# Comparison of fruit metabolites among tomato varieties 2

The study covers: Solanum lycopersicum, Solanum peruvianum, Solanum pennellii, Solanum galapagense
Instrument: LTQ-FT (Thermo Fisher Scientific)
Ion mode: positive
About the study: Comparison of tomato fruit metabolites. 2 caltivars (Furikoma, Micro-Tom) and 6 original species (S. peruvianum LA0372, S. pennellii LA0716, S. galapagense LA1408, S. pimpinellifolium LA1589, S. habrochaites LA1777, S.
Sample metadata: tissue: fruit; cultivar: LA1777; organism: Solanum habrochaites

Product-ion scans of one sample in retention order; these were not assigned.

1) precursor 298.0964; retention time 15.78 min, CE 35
mass/charge|Int.
136.075|1.00
163.108|0.05

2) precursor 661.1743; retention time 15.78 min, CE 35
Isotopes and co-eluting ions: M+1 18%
mass/charge|Int.
264.035|1.00
265.053|0.88
586.311|0.83
532.109|0.61
394.142|0.38
469.129|0.28
393.033|0.22
530.997|0.20
643.123|0.14
585.449|0.13
339.068|0.12
468.122|0.11
207.124|0.10
340.114|0.10

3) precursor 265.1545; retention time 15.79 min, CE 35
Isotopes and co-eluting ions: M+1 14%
mass/charge|Int.
248.178|1.00
177.039|0.75
206.198|0.23
152.136|0.07

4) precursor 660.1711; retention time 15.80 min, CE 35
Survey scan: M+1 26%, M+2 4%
mass/charge|Int.
264.051|1.00
531.068|0.46
585.142|0.45
393.139|0.28
468.126|0.20
339.020|0.12
235.999|0.10
207.134|0.08
513.157|0.06
642.034|0.05
297.093|0.04

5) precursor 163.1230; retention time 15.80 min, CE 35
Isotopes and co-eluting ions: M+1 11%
mass/charge|Int.
145.169|1.00
89.056|0.33
135.042|0.25
131.039|0.13
122.088|0.09
118.990|0.07
140.045|0.06
105.078|0.05
114.988|0.05
101.083|0.04
154.034|0.04

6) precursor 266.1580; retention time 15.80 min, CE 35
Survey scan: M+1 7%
mass/charge|Int.
249.121|1.00
178.179|0.57
177.081|0.25
207.161|0.19
115.151|0.13
114.152|0.09
153.185|0.05
152.112|0.05
206.174|0.04

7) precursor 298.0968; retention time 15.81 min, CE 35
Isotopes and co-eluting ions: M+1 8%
mass/charge|Int.
136.066|1.00
163.117|0.06

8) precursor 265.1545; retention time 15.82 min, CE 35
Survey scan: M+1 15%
mass/charge|Int.
248.143|1.00
177.147|0.91
206.195|0.19
114.096|0.14
115.090|0.13
152.161|0.08

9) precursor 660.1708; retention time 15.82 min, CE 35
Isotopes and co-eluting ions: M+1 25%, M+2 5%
mass/charge|Int.
264.058|1.00
585.138|0.52
531.038|0.50
393.020|0.38
468.097|0.19
339.035|0.13
236.045|0.09
642.031|0.08
207.092|0.07
513.044|0.05
643.155|0.05
297.193|0.05
422.995|0.04

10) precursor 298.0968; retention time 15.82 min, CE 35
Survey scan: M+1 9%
mass/charge|Int.
136.068|1.00
163.026|0.06

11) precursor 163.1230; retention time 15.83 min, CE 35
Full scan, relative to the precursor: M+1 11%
mass/charge|Int.
107.101|1.00
145.160|0.49
135.164|0.26
89.102|0.23
122.044|0.15
131.080|0.08
142.162|0.06
121.116|0.06
90.947|0.05

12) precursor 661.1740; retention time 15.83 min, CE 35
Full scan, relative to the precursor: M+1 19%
mass/charge|Int.
264.019|1.00
265.030|0.94
586.199|0.79
532.083|0.59
394.052|0.39
469.162|0.31
531.285|0.27
585.437|0.19
392.989|0.18
643.009|0.17
208.107|0.15
339.146|0.11
468.201|0.10
236.038|0.10

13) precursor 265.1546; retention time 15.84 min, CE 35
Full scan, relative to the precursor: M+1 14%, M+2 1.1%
mass/charge|Int.
248.141|1.00
177.164|0.83
206.155|0.21
114.086|0.13
152.185|0.09
115.102|0.09

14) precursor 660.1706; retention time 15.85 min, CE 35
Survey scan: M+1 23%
mass/charge|Int.
264.097|1.00
585.229|0.50
531.019|0.46
393.053|0.30
468.130|0.24
338.996|0.10
236.140|0.10
207.161|0.07
642.072|0.06
428.131|0.05
513.197|0.05
321.931|0.04
274.048|0.04

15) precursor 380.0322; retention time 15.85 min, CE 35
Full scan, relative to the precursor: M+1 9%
mass/charge|Int.
311.961|1.00

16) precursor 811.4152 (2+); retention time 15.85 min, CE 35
mass/charge|Int.
736.778|1.00
680.264|0.51
737.568|0.35
788.534|0.24
1165.552|0.20
681.008|0.20
666.397|0.18
722.975|0.16
1222.420|0.09
793.872|0.08
1164.548|0.08
1066.575|0.06
802.052|0.06
727.928|0.06

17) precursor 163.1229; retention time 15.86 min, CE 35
mass/charge|Int.
107.075|1.00
145.130|0.84
135.120|0.25
131.166|0.16
119.026|0.11
122.159|0.11
140.147|0.10
120.108|0.07
146.904|0.07
91.092|0.05
153.118|0.04
150.812|0.04

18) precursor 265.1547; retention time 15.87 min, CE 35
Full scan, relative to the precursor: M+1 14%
mass/charge|Int.
248.156|1.00
177.025|0.75
206.179|0.18
114.105|0.12
115.100|0.10
152.053|0.07

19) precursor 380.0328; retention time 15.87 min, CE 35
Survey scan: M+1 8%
mass/charge|Int.
311.909|1.00

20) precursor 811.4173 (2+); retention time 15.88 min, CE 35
mass/charge|Int.
736.768|1.00
680.546|0.52
737.490|0.35
788.527|0.22
1165.530|0.18
679.903|0.17
722.970|0.15
666.255|0.12
1066.411|0.08
1222.598|0.08
1164.496|0.07
793.262|0.07
1166.486|0.07
793.949|0.07

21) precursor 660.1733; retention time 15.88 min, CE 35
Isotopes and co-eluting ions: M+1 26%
mass/charge|Int.
264.105|1.00
585.146|0.56
531.010|0.53
393.163|0.37
468.040|0.22
338.984|0.12
236.024|0.10
642.148|0.08
297.169|0.06
513.126|0.06
207.088|0.06
219.226|0.05
427.976|0.04
208.125|0.04

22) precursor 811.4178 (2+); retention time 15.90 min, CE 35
mass/charge|Int.
736.737|1.00
680.260|0.56
737.498|0.40
788.460|0.25
680.953|0.17
1165.520|0.16
723.035|0.15
666.214|0.14
1164.616|0.12
794.098|0.10
728.064|0.09
1166.516|0.08
1066.517|0.08
1222.578|0.07

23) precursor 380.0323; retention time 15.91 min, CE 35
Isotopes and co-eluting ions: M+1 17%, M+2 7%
mass/charge|Int.
311.925|1.00

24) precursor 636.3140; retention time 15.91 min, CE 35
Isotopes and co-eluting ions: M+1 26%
mass/charge|Int.
474.279|1.00
222.185|0.16
384.231|0.10

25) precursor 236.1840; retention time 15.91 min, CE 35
mass/charge|Int.
166.122|1.00
218.198|0.18
180.224|0.18
190.036|0.13
151.193|0.10
170.182|0.07
208.257|0.05
197.045|0.04

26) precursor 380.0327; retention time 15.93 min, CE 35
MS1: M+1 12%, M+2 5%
mass/charge|Int.
311.928|1.00

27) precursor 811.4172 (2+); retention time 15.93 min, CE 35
mass/charge|Int.
736.891|1.00
680.236|0.35
1165.565|0.13
680.977|0.12
788.287|0.11
722.814|0.10
666.216|0.10
1222.510|0.07
793.995|0.07
788.943|0.07
1164.642|0.06
1066.464|0.05
1166.521|0.04

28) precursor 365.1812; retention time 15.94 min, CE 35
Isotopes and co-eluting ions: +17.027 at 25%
mass/charge|Int.
347.145|1.00
348.202|0.93
356.741|0.78
203.189|0.53
251.158|0.36
184.956|0.27
252.223|0.26
349.326|0.24
319.184|0.23
313.885|0.22
354.007|0.21
337.208|0.18
356.112|0.15
166.990|0.12

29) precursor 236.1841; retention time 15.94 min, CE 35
mass/charge|Int.
86.111|1.00
87.100|0.56

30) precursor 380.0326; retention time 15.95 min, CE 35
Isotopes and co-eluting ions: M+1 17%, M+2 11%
mass/charge|Int.
311.940|1.00

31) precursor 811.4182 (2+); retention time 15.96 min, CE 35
mass/charge|Int.
736.782|1.00
680.194|0.51
737.454|0.27
788.525|0.22
681.000|0.18
1165.539|0.17
722.734|0.12
1164.647|0.11
666.162|0.11
794.045|0.09
1222.469|0.09
728.018|0.08
1166.519|0.07
1066.476|0.07

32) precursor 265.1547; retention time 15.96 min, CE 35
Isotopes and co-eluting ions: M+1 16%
mass/charge|Int.
248.164|1.00
177.095|0.89
206.104|0.20
256.199|0.19
114.155|0.14
115.095|0.10
152.095|0.10

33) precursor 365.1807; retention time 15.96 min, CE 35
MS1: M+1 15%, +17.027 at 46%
mass/charge|Int.
348.059|1.00
347.243|0.65
356.126|0.58
203.141|0.39
185.042|0.39
354.817|0.31
357.263|0.26
340.156|0.23
348.755|0.19
291.949|0.18
274.820|0.15
354.017|0.14
277.087|0.12
349.865|0.11

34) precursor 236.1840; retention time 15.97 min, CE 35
mass/charge|Int.
86.098|1.00

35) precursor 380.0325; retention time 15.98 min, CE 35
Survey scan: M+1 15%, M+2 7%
mass/charge|Int.
311.965|1.00

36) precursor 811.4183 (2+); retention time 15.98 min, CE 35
mass/charge|Int.
736.913|1.00
680.266|0.41
788.500|0.19
1165.469|0.15
681.001|0.12
723.056|0.09
666.387|0.09
793.498|0.07
1164.402|0.06
1066.418|0.06
1166.499|0.06
1221.717|0.05
728.093|0.04
738.042|0.04

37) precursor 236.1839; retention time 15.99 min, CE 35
mass/charge|Int.
86.112|1.00
87.121|0.60

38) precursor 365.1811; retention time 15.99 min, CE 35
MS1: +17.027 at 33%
mass/charge|Int.
347.330|1.00
356.194|0.85
348.248|0.66
329.111|0.54
314.776|0.54
185.170|0.40
357.127|0.34
291.272|0.33
353.140|0.20
336.991|0.19
222.224|0.18
276.310|0.16
278.215|0.15
276.974|0.15

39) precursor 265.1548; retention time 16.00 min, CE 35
mass/charge|Int.
248.151|1.00
177.055|0.85
206.102|0.23
256.037|0.23
114.115|0.15
152.111|0.10

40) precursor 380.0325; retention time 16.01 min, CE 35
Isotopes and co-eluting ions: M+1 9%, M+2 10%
mass/charge|Int.
311.921|1.00

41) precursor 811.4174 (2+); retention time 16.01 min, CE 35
mass/charge|Int.
736.772|1.00
680.431|0.54
737.470|0.36
1165.535|0.20
788.493|0.17
666.221|0.12
722.761|0.11
1066.418|0.08
1222.607|0.08
1164.570|0.08
679.782|0.07
1166.508|0.06
793.192|0.06
723.474|0.06

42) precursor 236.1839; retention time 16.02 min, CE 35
mass/charge|Int.
86.090|1.00
87.098|0.57

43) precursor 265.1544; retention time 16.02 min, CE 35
mass/charge|Int.
248.142|1.00
177.030|0.79
206.141|0.26
256.073|0.24
114.098|0.17
152.120|0.09

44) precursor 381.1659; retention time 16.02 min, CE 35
mass/charge|Int.
313.058|1.00
364.129|0.89
293.174|0.78
251.130|0.65
250.078|0.53
363.161|0.50
312.028|0.36
249.106|0.21
163.177|0.06
305.326|0.05
288.114|0.04

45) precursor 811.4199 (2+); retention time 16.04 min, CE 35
mass/charge|Int.
736.757|1.00
680.222|0.51
737.446|0.37
788.501|0.24
1165.526|0.17
680.998|0.16
722.826|0.14
666.258|0.13
793.675|0.12
1164.680|0.09
1222.513|0.08
728.087|0.07
1066.490|0.07
1221.611|0.06

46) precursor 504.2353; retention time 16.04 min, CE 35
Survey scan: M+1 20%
mass/charge|Int.
222.107|1.00
487.238|0.38
165.214|0.07
486.383|0.07
460.260|0.05

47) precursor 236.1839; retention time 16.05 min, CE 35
mass/charge|Int.
86.094|1.00
87.122|0.63

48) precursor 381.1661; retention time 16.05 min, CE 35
mass/charge|Int.
364.154|1.00
313.044|0.90
293.016|0.87
251.167|0.71
250.128|0.47
363.166|0.43
312.037|0.36
249.107|0.26
162.987|0.06
305.104|0.06
232.207|0.04

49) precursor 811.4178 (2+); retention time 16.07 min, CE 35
mass/charge|Int.
736.739|1.00
680.203|0.49
737.473|0.32
788.348|0.20
1165.533|0.16
666.139|0.15
680.952|0.14
722.766|0.11
1164.494|0.10
1222.588|0.07
794.045|0.07
789.042|0.06
1166.543|0.06
1066.437|0.06

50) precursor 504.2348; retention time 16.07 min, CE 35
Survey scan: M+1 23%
mass/charge|Int.
222.155|1.00
487.225|0.41
486.378|0.08
164.999|0.07
460.318|0.05

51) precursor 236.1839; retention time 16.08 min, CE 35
mass/charge|Int.
86.104|1.00
87.081|0.59

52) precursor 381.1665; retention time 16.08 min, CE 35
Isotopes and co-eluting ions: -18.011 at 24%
mass/charge|Int.
313.035|1.00
364.193|0.88
293.174|0.86
251.267|0.58
250.162|0.46
363.147|0.43
311.942|0.26
249.138|0.16
163.041|0.05
305.255|0.05

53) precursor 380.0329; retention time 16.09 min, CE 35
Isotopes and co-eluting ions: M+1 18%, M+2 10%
mass/charge|Int.
311.969|1.00

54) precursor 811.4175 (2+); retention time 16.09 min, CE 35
mass/charge|Int.
736.795|1.00
680.455|0.52
737.529|0.32
788.445|0.21
723.022|0.15
1165.466|0.15
679.762|0.14
666.494|0.10
1222.493|0.09
1164.472|0.08
794.062|0.06
1066.480|0.06
727.861|0.05
1166.437|0.05

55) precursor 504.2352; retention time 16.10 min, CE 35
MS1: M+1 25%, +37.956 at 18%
mass/charge|Int.
222.086|1.00
487.206|0.35
486.413|0.10
165.159|0.07

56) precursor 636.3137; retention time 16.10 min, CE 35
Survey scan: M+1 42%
mass/charge|Int.
474.264|1.00
222.236|0.08

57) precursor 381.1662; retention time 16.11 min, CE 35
mass/charge|Int.
293.089|1.00
364.184|1.00
313.049|0.91
251.256|0.77
250.177|0.51
363.194|0.47
311.976|0.27
249.213|0.23
163.128|0.07
305.180|0.06

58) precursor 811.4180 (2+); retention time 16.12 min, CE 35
mass/charge|Int.
736.777|1.00
680.259|0.48
737.457|0.32
680.998|0.19
1165.539|0.18
788.327|0.16
666.193|0.12
722.745|0.11
1164.631|0.08
1066.469|0.08
1222.524|0.08
793.354|0.07
793.987|0.07
1166.489|0.06

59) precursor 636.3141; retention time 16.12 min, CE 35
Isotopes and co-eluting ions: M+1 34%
mass/charge|Int.
474.316|1.00
222.210|0.07

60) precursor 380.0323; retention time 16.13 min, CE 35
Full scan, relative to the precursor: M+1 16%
mass/charge|Int.
311.926|1.00

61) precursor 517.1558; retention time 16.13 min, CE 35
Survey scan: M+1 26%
mass/charge|Int.
163.036|1.00
324.768|0.60
354.972|0.13
499.215|0.09
498.203|0.07
484.338|0.04

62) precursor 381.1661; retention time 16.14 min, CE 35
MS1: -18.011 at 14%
mass/charge|Int.
364.231|1.00
293.068|0.90
312.967|0.71
251.232|0.65
250.134|0.38
363.122|0.38
311.959|0.26
249.212|0.15
163.130|0.05
305.229|0.05

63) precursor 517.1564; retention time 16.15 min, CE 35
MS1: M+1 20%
mass/charge|Int.
163.050|1.00
324.908|0.55
354.945|0.12
499.281|0.07

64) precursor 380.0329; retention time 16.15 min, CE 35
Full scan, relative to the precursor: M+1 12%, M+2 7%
mass/charge|Int.
311.949|1.00

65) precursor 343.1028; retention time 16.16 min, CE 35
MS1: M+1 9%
mass/charge|Int.
181.036|1.00
163.058|0.58

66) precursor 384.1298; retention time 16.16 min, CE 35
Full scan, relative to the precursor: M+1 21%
mass/charge|Int.
375.143|1.00
347.340|0.73
366.061|0.64
339.300|0.62
367.050|0.58
316.041|0.58
314.924|0.42
376.065|0.32
253.231|0.27
368.708|0.21
357.020|0.21
323.222|0.17
327.036|0.17
258.751|0.15

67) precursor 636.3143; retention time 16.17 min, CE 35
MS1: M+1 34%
mass/charge|Int.
474.312|1.00
222.162|0.07

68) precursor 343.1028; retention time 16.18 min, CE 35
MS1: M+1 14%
mass/charge|Int.
181.016|1.00
163.175|0.56

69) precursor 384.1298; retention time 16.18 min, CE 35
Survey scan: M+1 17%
mass/charge|Int.
366.174|1.00
339.374|0.98
126.135|0.66
367.153|0.64
315.989|0.64
375.927|0.63
252.092|0.50
368.206|0.41
296.244|0.33
253.210|0.32
347.267|0.30
314.975|0.26
307.141|0.25
374.819|0.24

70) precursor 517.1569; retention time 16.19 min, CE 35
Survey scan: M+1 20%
mass/charge|Int.
163.005|1.00
325.076|0.49
355.057|0.09
324.395|0.09
499.206|0.07
498.202|0.04

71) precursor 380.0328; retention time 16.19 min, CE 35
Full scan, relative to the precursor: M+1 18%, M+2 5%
mass/charge|Int.
311.890|1.00

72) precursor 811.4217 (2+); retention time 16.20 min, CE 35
mass/charge|Int.
737.172|1.00
680.414|0.73
736.453|0.31
1165.561|0.21
723.014|0.19
788.306|0.18
666.218|0.13
789.017|0.10
1164.624|0.09
1066.441|0.09
728.087|0.07
1222.488|0.07
1166.595|0.06
793.995|0.06

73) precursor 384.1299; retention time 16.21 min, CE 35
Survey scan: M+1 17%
mass/charge|Int.
366.105|1.00
316.079|0.49
375.900|0.47
339.212|0.44
367.242|0.40
315.086|0.27
375.006|0.26
126.086|0.24
253.254|0.23
296.070|0.13
334.922|0.13
283.995|0.12
222.194|0.12
301.204|0.11

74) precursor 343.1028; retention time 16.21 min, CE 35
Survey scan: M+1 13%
mass/charge|Int.
181.068|1.00
163.051|0.58

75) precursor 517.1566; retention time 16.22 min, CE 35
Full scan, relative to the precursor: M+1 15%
mass/charge|Int.
163.078|1.00
324.923|0.56
355.005|0.13
499.142|0.11
498.230|0.06

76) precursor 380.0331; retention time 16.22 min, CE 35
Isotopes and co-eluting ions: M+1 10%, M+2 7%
mass/charge|Int.
311.963|1.00

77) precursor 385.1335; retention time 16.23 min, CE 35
mass/charge|Int.
328.367|1.00
367.145|0.92
375.987|0.92
348.258|0.86
339.158|0.82
376.931|0.42
337.327|0.30
209.035|0.26
254.177|0.25
297.075|0.25
279.901|0.22
205.147|0.21
334.826|0.20
295.263|0.18

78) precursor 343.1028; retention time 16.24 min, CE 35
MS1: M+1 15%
mass/charge|Int.
181.040|1.00
163.102|0.59

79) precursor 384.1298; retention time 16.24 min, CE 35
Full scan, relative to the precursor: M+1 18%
mass/charge|Int.
366.161|1.00
316.017|0.34
367.107|0.29
252.269|0.28
338.142|0.23
376.016|0.21
374.885|0.19
253.216|0.18
254.255|0.18
314.912|0.17
294.909|0.16
296.019|0.15
348.311|0.12
347.231|0.10

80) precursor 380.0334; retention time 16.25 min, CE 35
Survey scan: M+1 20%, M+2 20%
mass/charge|Int.
311.975|1.00

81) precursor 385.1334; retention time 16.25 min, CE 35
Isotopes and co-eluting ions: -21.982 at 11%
mass/charge|Int.
339.058|1.00
367.030|1.00
328.333|0.96
376.112|0.59
295.161|0.51
376.800|0.48
353.097|0.40
349.114|0.36
209.174|0.30
250.963|0.28
197.249|0.24
279.791|0.22
348.223|0.19
369.972|0.18

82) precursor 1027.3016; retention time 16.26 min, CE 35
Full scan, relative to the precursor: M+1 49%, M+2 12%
mass/charge|Int.
751.715|1.00
865.055|0.83
818.003|0.34
984.136|0.22
766.552|0.22
631.150|0.18

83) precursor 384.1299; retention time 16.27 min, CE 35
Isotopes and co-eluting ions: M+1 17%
mass/charge|Int.
365.973|1.00
367.329|0.78
316.020|0.38
349.105|0.24
222.203|0.21
296.219|0.21
252.242|0.19
347.259|0.15
368.296|0.14
254.180|0.13
262.920|0.11
253.250|0.11
315.256|0.11
308.219|0.10

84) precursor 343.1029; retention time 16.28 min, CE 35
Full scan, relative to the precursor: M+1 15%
mass/charge|Int.
181.038|1.00
163.085|0.58

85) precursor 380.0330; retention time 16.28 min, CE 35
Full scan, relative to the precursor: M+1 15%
mass/charge|Int.
311.953|1.00

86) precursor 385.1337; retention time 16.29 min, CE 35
mass/charge|Int.
367.197|1.00
328.376|0.54
339.104|0.43
368.230|0.29
353.129|0.29
325.164|0.25
209.089|0.22
295.103|0.20
297.193|0.18
369.079|0.16
361.830|0.16
321.052|0.15
278.869|0.15
193.162|0.11

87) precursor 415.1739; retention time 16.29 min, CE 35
mass/charge|Int.
253.106|1.00
155.166|0.08
406.948|0.05

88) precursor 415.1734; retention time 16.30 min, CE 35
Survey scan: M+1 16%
mass/charge|Int.
253.112|1.00

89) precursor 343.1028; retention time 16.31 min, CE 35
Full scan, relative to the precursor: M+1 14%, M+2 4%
mass/charge|Int.
181.097|1.00
163.089|0.44
334.030|0.17
334.796|0.11
324.780|0.09
330.943|0.04

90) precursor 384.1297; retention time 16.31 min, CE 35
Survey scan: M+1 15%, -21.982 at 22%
mass/charge|Int.
366.084|1.00
367.273|0.47
315.912|0.43
375.405|0.43
222.208|0.30
315.236|0.27
296.030|0.21
377.930|0.17
368.370|0.14
374.656|0.14
352.693|0.14
346.972|0.13
336.852|0.11
192.154|0.11

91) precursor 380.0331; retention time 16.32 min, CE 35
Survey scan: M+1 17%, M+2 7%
mass/charge|Int.
311.921|1.00
